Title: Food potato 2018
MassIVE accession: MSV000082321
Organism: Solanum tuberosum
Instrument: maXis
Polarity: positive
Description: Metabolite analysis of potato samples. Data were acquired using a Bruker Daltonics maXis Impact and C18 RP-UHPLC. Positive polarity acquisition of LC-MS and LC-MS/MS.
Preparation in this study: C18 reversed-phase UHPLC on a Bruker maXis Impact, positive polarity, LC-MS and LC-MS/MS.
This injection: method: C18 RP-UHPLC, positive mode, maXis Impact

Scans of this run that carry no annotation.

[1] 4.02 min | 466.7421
83.053:8 98.984:16 111.044:12 129.054:8 151.012:9 152.997:8 164.994:11 209.017:17 227.028:16 398.342:100 399.347:36

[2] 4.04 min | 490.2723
127.038:12 147.044:5 154.050:10 238.071:7 256.080:4 274.096:5 293.094:3 398.342:100 399.348:34 400.352:5

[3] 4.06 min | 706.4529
704.439:1 706.454:100

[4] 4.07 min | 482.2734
84.044:7 111.042:7 127.035:5 258.092:9 380.336:6 398.342:100 399.344:28 400.348:7

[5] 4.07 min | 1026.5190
415.320:5 869.504:6 1024.513:9 1026.526:100

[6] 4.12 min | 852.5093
850.495:65 852.512:100

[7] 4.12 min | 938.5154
317.061:6 894.525:6 895.529:5 936.417:6 936.549:4 938.508:100

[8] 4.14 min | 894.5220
892.498:2 894.522:100

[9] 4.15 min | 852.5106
849.477:3 850.494:91 852.508:100

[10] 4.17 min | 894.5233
892.504:3 894.521:100

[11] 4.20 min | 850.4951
848.477:2 850.496:100

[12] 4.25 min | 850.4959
848.479:3 850.495:100
